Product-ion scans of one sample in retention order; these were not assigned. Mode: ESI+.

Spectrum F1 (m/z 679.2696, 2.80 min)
x=337.1035, h=47
x=338.1115, h=8
x=365.1355, h=100
x=366.1396, h=23
x=367.1400, h=4

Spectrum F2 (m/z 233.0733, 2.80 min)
x=105.0332, h=93
x=133.0650, h=30
x=143.0553, h=34
x=160.0702, h=30
x=165.0080, h=29
x=170.9705, h=23
x=178.9964, h=70
x=187.0655, h=52
x=190.1176, h=38
x=193.0143, h=22
x=197.0141, h=52
x=209.0662, h=27
x=209.9296, h=44
x=215.0224, h=36
x=215.1038, h=32
x=217.1082, h=52
x=218.0748, h=100

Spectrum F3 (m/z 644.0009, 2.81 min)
x=149.0585, h=51
x=211.1472, h=5
x=258.9577, h=6
x=282.0959, h=6
x=297.9978, h=5
x=315.1289, h=5
x=323.1569, h=5
x=334.0707, h=7
x=334.1018, h=7
x=337.0586, h=7
x=337.1064, h=13
x=373.9554, h=6
x=437.0374, h=5
x=602.0254, h=13
x=604.0828, h=6
x=617.9707, h=8
x=640.9988, h=12
x=644.0081, h=100

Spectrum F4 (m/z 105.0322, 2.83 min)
x=77.0400, h=24
x=94.0138, h=9
x=95.0489, h=22
x=105.0325, h=100

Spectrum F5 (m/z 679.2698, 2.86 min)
x=337.1049, h=53
x=338.1093, h=8
x=365.1360, h=100
x=366.1407, h=21
x=367.1386, h=4

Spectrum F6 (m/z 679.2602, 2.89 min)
x=337.1044, h=51
x=338.1122, h=9
x=365.1354, h=100
x=366.1360, h=17

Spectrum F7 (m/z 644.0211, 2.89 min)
x=149.0602, h=100
x=179.0046, h=25
x=280.0446, h=19
x=282.0853, h=45
x=310.0184, h=18
x=315.1163, h=19
x=334.0938, h=42
x=335.0950, h=22
x=335.1917, h=25
x=337.1011, h=19
x=424.0978, h=17
x=470.9308, h=20
x=505.9725, h=22
x=570.1631, h=17
x=583.2947, h=23
x=602.0225, h=51
x=641.0007, h=84
x=641.5101, h=27

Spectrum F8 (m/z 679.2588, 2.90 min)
x=337.1042, h=48
x=338.1090, h=8
x=365.1348, h=100
x=366.1367, h=15

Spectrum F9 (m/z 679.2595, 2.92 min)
x=337.1042, h=47
x=338.1061, h=13
x=365.1356, h=100
x=366.1408, h=24
x=367.1412, h=5

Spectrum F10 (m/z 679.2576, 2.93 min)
x=337.1029, h=47
x=338.1056, h=6
x=365.1346, h=100
x=366.1383, h=20

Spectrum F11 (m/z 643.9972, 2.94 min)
x=149.0593, h=100
x=213.0359, h=20
x=226.1189, h=18
x=282.0610, h=22
x=331.1896, h=23
x=334.0926, h=52
x=335.0990, h=28
x=365.1569, h=20
x=366.1478, h=19
x=497.9991, h=20
x=562.0408, h=18
x=582.0183, h=30
x=602.0220, h=42
x=603.0521, h=24
x=609.2944, h=21
x=622.0239, h=22
x=641.0054, h=89
x=641.1042, h=18

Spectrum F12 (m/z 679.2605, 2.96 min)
x=337.1049, h=49
x=338.1080, h=9
x=365.1356, h=100
x=366.1378, h=25
x=367.1302, h=5

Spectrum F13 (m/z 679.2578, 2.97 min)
x=337.1033, h=40
x=338.1092, h=7
x=339.1140, h=3
x=365.1359, h=100
x=366.1408, h=22

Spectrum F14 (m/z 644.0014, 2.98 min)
x=135.9963, h=16
x=149.0600, h=100
x=191.0293, h=20
x=248.9194, h=18
x=268.0546, h=25
x=282.0827, h=32
x=285.0626, h=18
x=293.1490, h=22
x=334.0878, h=16
x=337.1116, h=23
x=475.3738, h=22
x=503.3274, h=19
x=517.9930, h=26
x=538.0238, h=16
x=577.4283, h=16
x=582.0153, h=31
x=602.0240, h=39
x=641.0005, h=45

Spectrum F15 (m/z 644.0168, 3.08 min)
x=104.8546, h=5
x=149.0595, h=22
x=150.0638, h=8
x=282.0818, h=13
x=315.1238, h=12
x=327.1378, h=4
x=331.1657, h=4
x=334.0922, h=9
x=337.1057, h=12
x=366.1340, h=5
x=499.9835, h=5
x=518.0069, h=5
x=518.8233, h=4
x=602.0253, h=17
x=641.0051, h=31
x=641.3370, h=5
x=641.5060, h=11
x=644.0080, h=100

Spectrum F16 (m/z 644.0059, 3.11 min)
x=149.0575, h=37
x=150.0624, h=13
x=178.9976, h=7
x=188.1363, h=6
x=255.0336, h=7
x=285.0538, h=7
x=315.1230, h=8
x=331.1438, h=7
x=332.1440, h=7
x=334.1083, h=8
x=426.7771, h=8
x=517.9407, h=7
x=540.0062, h=7
x=602.0240, h=18
x=603.0355, h=7
x=640.5280, h=11
x=641.0059, h=32
x=644.0103, h=100

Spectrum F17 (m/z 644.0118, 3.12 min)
x=124.0791, h=7
x=149.0584, h=22
x=172.9502, h=5
x=265.9387, h=6
x=282.0786, h=5
x=315.1275, h=14
x=331.1085, h=5
x=334.0955, h=6
x=337.0727, h=6
x=365.1301, h=7
x=373.9774, h=9
x=413.1254, h=7
x=469.5115, h=5
x=475.1251, h=5
x=525.0331, h=6
x=602.0254, h=18
x=641.0087, h=13
x=644.0078, h=100

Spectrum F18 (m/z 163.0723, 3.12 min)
x=91.0560, h=10
x=98.0119, h=8
x=105.0336, h=62
x=118.0586, h=10
x=135.0526, h=4
x=140.0350, h=4
x=149.0607, h=9
x=163.0742, h=100

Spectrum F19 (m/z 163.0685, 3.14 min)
x=95.0102, h=25
x=104.0432, h=17
x=105.0324, h=100
x=107.0169, h=20
x=122.0602, h=25
x=151.0344, h=16
x=153.9572, h=20
x=161.0988, h=15

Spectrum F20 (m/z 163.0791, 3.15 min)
x=102.0568, h=6
x=105.0326, h=100
x=106.0370, h=18
x=120.0015, h=18
x=134.9819, h=7
x=137.0272, h=10
x=157.9985, h=8
x=161.0070, h=7

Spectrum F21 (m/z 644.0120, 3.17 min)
x=149.0605, h=24
x=315.1184, h=6
x=331.1208, h=5
x=334.0949, h=5
x=336.1812, h=3
x=365.1383, h=4
x=366.1288, h=3
x=373.9759, h=3
x=405.9937, h=3
x=426.9998, h=4
x=462.4815, h=3
x=531.9182, h=3
x=602.0181, h=18
x=611.2755, h=3
x=622.0281, h=4
x=641.0119, h=10
x=641.5034, h=6
x=644.0103, h=100

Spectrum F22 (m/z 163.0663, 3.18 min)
x=81.0379, h=10
x=85.0282, h=8
x=86.1052, h=5
x=98.0297, h=6
x=105.0331, h=100
x=106.0413, h=4
x=108.1154, h=6
x=120.0521, h=7
x=123.0412, h=5
x=124.0969, h=7
x=139.9827, h=7
x=141.0740, h=6
x=149.0642, h=5
x=160.0616, h=5

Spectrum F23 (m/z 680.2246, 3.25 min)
x=337.1023, h=54
x=338.1060, h=12
x=365.1356, h=100
x=366.1359, h=18
x=367.1375, h=3

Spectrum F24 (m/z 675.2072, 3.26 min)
x=333.0625, h=9
x=337.1054, h=32
x=338.1131, h=4
x=365.1350, h=100
x=366.1351, h=13

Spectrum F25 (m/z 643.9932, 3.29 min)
x=119.0829, h=9
x=149.0577, h=51
x=197.0164, h=10
x=237.0665, h=9
x=315.1237, h=19
x=316.1296, h=11
x=323.3655, h=13
x=329.9908, h=14
x=333.0604, h=100
x=334.0957, h=21
x=337.1028, h=98
x=377.0100, h=10
x=391.0966, h=9
x=600.9963, h=9
x=602.0145, h=15
x=640.9987, h=18
x=641.3582, h=13
x=641.4979, h=13

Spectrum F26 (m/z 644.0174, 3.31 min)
x=127.1495, h=10
x=149.0157, h=10
x=149.0592, h=63
x=282.0840, h=12
x=315.1138, h=11
x=325.1376, h=10
x=325.1656, h=9
x=332.1497, h=9
x=333.0576, h=19
x=334.0982, h=9
x=337.1031, h=43
x=338.1096, h=27
x=341.0713, h=11
x=349.9827, h=9
x=461.8607, h=9
x=602.0248, h=14
x=641.0021, h=24
x=644.0085, h=100

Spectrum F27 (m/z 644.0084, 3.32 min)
x=149.0593, h=48
x=178.8788, h=10
x=247.9309, h=13
x=282.0895, h=11
x=283.0747, h=14
x=315.1163, h=20
x=329.1739, h=10
x=333.0588, h=36
x=334.0935, h=18
x=337.1062, h=49
x=365.1390, h=22
x=454.9338, h=10
x=459.3205, h=13
x=540.8409, h=13
x=588.1190, h=11
x=602.0226, h=22
x=641.0035, h=14
x=644.0127, h=100

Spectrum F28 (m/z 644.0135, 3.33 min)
x=149.0588, h=35
x=149.0898, h=8
x=197.0132, h=9
x=229.0559, h=6
x=239.9986, h=6
x=315.1269, h=14
x=316.1265, h=10
x=320.8681, h=7
x=328.9787, h=6
x=337.1077, h=18
x=338.1082, h=7
x=365.1330, h=9
x=542.9249, h=7
x=573.5259, h=8
x=602.0223, h=14
x=622.0199, h=8
x=640.9968, h=14
x=644.0089, h=100

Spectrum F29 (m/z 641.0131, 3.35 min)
x=149.0587, h=45
x=160.9874, h=19
x=197.0106, h=18
x=215.0271, h=34
x=289.0606, h=15
x=337.1086, h=27
x=356.9534, h=18
x=365.1292, h=44
x=367.2594, h=15
x=392.3639, h=21
x=403.1685, h=17
x=403.9356, h=16
x=407.0542, h=19
x=416.1474, h=17
x=590.5623, h=15
x=598.4839, h=16
x=602.0184, h=46
x=641.0125, h=100

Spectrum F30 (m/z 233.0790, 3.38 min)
x=105.0318, h=13
x=106.0342, h=4
x=147.0771, h=4
x=169.9747, h=3
x=178.0854, h=3
x=179.1011, h=4
x=180.9005, h=5
x=186.0609, h=4
x=192.9883, h=3
x=193.9746, h=4
x=209.0123, h=3
x=209.0666, h=12
x=215.0220, h=17
x=217.1405, h=3
x=218.0653, h=10
x=229.0724, h=4
x=233.0775, h=100

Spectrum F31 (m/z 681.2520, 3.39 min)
x=337.1050, h=48
x=338.1063, h=6
x=365.1363, h=100
x=366.1364, h=22
x=367.1447, h=6

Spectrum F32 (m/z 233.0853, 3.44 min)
x=105.0335, h=66
x=132.0491, h=27
x=148.0854, h=19
x=149.0902, h=19
x=163.0756, h=32
x=181.0383, h=25
x=193.1033, h=31
x=197.0123, h=100
x=210.9560, h=33
x=215.0250, h=27
x=218.0714, h=80
x=218.1638, h=25
x=227.9449, h=19

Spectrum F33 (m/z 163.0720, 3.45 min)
x=105.0338, h=100
x=108.9562, h=6
x=110.0304, h=7
x=118.9992, h=7
x=122.0862, h=9
x=123.0776, h=6
x=139.0433, h=6
x=139.9794, h=7
x=144.0661, h=6
x=160.0581, h=7
x=163.0739, h=89

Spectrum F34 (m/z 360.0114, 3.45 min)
x=96.0448, h=4
x=105.0319, h=25
x=115.0750, h=6
x=145.0615, h=5
x=163.0546, h=15
x=163.0753, h=100
x=164.0777, h=16
x=179.0016, h=4
x=195.0425, h=5
x=250.0532, h=5
x=251.9302, h=5
x=262.9178, h=5
x=307.8974, h=4
x=308.7111, h=6
x=311.0838, h=4
x=315.8834, h=5
x=323.1440, h=4
x=336.0610, h=4

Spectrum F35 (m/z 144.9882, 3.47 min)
x=75.0266, h=4
x=84.9643, h=3
x=85.0424, h=10
x=85.9101, h=3
x=86.0831, h=3
x=99.0479, h=6
x=101.0242, h=4
x=108.0889, h=5
x=115.9629, h=4
x=121.9647, h=100
x=122.0184, h=19
x=128.0671, h=5
x=131.9601, h=7
x=134.0338, h=5

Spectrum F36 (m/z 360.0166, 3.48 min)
x=105.0335, h=17
x=163.0742, h=100
x=164.0744, h=19
x=174.0893, h=3
x=240.1062, h=4
x=273.0179, h=4
x=305.9163, h=4
x=349.0060, h=6

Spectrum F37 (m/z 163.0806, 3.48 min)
x=75.0267, h=23
x=77.0380, h=35
x=93.0657, h=19
x=102.0902, h=17
x=105.0344, h=100
x=106.0361, h=18
x=119.0248, h=38
x=122.0638, h=20
x=139.9818, h=20
x=143.0123, h=22
x=145.9516, h=15

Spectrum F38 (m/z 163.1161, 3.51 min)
x=91.0543, h=8
x=105.0335, h=100
x=106.0410, h=9
x=119.0013, h=12
x=136.0281, h=10
x=137.9832, h=8
x=139.9818, h=10
x=141.9765, h=6

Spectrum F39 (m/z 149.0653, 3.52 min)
x=77.0389, h=5
x=88.9804, h=4
x=105.0333, h=100
x=106.0355, h=10
x=107.0076, h=4
x=108.9171, h=3
x=113.9634, h=3
x=119.0217, h=5

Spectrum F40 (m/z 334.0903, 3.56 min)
x=105.0328, h=6
x=106.0382, h=3
x=149.0593, h=100
x=150.0626, h=12

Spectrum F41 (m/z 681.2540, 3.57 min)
x=337.1043, h=56
x=338.1077, h=10
x=365.1350, h=100
x=366.1378, h=25

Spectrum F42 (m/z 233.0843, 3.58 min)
x=105.0323, h=100
x=106.0353, h=19
x=119.0471, h=22
x=146.9991, h=33
x=197.0036, h=31
x=197.1198, h=24
x=207.0402, h=23
x=208.0092, h=22
x=209.0694, h=56
x=210.9303, h=22
x=212.9009, h=24
x=215.0719, h=18
x=216.0861, h=22
x=227.0011, h=30

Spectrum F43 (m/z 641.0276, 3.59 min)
x=151.1027, h=60
x=235.0221, h=55
x=238.8723, h=50
x=277.1081, h=48
x=287.0327, h=56
x=316.9502, h=58
x=334.0848, h=52
x=337.1242, h=65
x=348.1158, h=45
x=350.9352, h=45
x=365.1390, h=45
x=366.1375, h=63
x=434.0004, h=47
x=456.8760, h=48
x=488.0434, h=50
x=582.0152, h=48
x=601.9442, h=63
x=602.0219, h=100

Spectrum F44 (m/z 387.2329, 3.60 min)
x=105.0308, h=12
x=149.0647, h=14
x=150.9840, h=9
x=184.1353, h=11
x=215.0249, h=13
x=228.0532, h=13
x=233.0351, h=9
x=247.9333, h=12
x=263.0714, h=9
x=268.0252, h=13
x=272.0650, h=8
x=318.7033, h=10
x=352.7098, h=10
x=361.0753, h=10
x=364.9016, h=12
x=368.1609, h=9
x=385.1844, h=16
x=387.2343, h=100

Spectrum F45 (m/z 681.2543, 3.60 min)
x=337.1041, h=46
x=338.1086, h=12
x=365.1349, h=100
x=366.1385, h=16
x=367.1475, h=3

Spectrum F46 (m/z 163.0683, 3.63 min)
x=84.9627, h=20
x=105.0337, h=100
x=106.0383, h=26
x=128.0457, h=22
x=136.0512, h=21
x=137.0042, h=13
x=137.0535, h=19
x=148.0549, h=18
x=151.0550, h=19

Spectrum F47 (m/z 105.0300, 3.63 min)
x=77.0384, h=9
x=78.0418, h=8
x=95.0472, h=18
x=96.0526, h=6
x=99.0239, h=8
x=105.0338, h=100

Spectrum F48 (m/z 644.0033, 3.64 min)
x=149.0608, h=27
x=150.0728, h=6
x=197.0107, h=5
x=214.0779, h=5
x=267.0577, h=4
x=337.1024, h=7
x=339.1082, h=5
x=365.1377, h=5
x=417.0843, h=5
x=447.3170, h=5
x=493.1188, h=5
x=539.9930, h=5
x=602.0263, h=7
x=622.0367, h=7
x=639.9630, h=4
x=641.0087, h=7
x=642.1245, h=7
x=644.0097, h=100

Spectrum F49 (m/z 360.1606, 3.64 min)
x=105.0338, h=19
x=106.0367, h=5
x=149.0573, h=6
x=156.1152, h=8
x=163.0757, h=100
x=164.0771, h=13
x=197.0099, h=7
x=202.9673, h=5
x=206.9743, h=5
x=221.1200, h=4
x=243.9377, h=5
x=245.9448, h=6
x=247.9362, h=4
x=273.0327, h=4
x=298.1984, h=4
x=301.1528, h=7
x=343.1512, h=5
x=358.2368, h=4

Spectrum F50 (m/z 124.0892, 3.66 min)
x=83.0719, h=7
x=95.0854, h=5
x=96.0490, h=8
x=112.0423, h=6
x=124.0868, h=100

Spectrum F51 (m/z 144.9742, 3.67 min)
x=84.9610, h=3
x=121.9657, h=100
x=122.0175, h=4
x=123.9644, h=10
x=131.9593, h=6

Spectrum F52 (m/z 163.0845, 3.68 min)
x=95.0512, h=18
x=105.0322, h=100
x=106.0295, h=11
x=126.0219, h=14
x=128.0491, h=16
x=130.0175, h=15
x=139.9726, h=15
x=145.0601, h=15
x=148.0888, h=10

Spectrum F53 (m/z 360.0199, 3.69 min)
x=87.0825, h=3
x=105.0330, h=12
x=138.0436, h=4
x=163.0749, h=100
x=164.0772, h=14
x=165.0757, h=4
x=187.1452, h=3
x=226.9056, h=3
x=247.9308, h=5
x=301.1391, h=4
x=339.0182, h=5
x=343.1623, h=3

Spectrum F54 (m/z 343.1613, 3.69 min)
x=105.0326, h=31
x=163.0749, h=100
x=164.0788, h=18

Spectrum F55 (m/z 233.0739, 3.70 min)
x=77.0330, h=3
x=105.0344, h=15
x=158.9939, h=3
x=176.9865, h=3
x=179.1016, h=3
x=182.9933, h=2
x=198.0204, h=4
x=205.0314, h=3
x=209.0624, h=8
x=215.0231, h=7
x=215.1325, h=4
x=221.0713, h=3
x=233.0766, h=100

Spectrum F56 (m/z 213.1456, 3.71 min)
x=99.9875, h=7
x=106.0384, h=11
x=111.0815, h=10
x=116.0726, h=7
x=125.9827, h=22
x=139.1489, h=7
x=143.9815, h=8
x=149.0663, h=10
x=150.0624, h=17
x=162.9658, h=9
x=175.0954, h=9
x=178.9884, h=9
x=185.0741, h=7
x=195.1195, h=12
x=197.0107, h=8
x=203.0165, h=8
x=205.9366, h=10
x=213.1448, h=100

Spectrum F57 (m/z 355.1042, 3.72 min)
x=105.0323, h=100
x=125.0963, h=57
x=167.0296, h=47
x=177.0181, h=51
x=193.1527, h=45
x=197.0249, h=80
x=203.1298, h=51
x=221.1251, h=51
x=244.9073, h=57
x=255.0110, h=43
x=255.8882, h=78
x=260.0930, h=45
x=260.1185, h=47
x=305.0071, h=49
x=305.0727, h=69
x=312.0768, h=49
x=334.0204, h=80
x=335.1946, h=57

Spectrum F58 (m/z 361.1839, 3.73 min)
x=105.0320, h=25
x=134.9812, h=4
x=149.0606, h=4
x=163.0752, h=100
x=164.0797, h=14
x=193.1417, h=5
x=237.0311, h=5
x=256.9672, h=4
x=259.0209, h=5
x=269.9423, h=5
x=271.1554, h=4
x=274.0618, h=4
x=284.0623, h=4
x=284.3497, h=7
x=311.9366, h=4
x=327.2848, h=4
x=334.0994, h=4
x=338.7072, h=5

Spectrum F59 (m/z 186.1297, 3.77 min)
x=75.0274, h=10
x=78.0076, h=8
x=93.0211, h=9
x=93.0367, h=23
x=126.1049, h=11
x=145.1066, h=16
x=146.0981, h=10
x=151.1131, h=9
x=163.0095, h=9
x=163.1146, h=100
x=164.1192, h=12
x=164.9903, h=14
x=167.0581, h=12
x=181.0096, h=11
x=181.1258, h=81
x=181.9550, h=20
x=182.1260, h=12
x=186.1260, h=19

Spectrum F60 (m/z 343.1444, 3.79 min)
x=105.0338, h=23
x=106.0365, h=6
x=163.0751, h=100
x=164.0798, h=14
x=187.0349, h=4

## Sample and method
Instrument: impact
Method: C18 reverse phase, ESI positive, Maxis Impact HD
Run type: standard
Study: Malawi Legume Study
Keywords: Stool, metabolomics
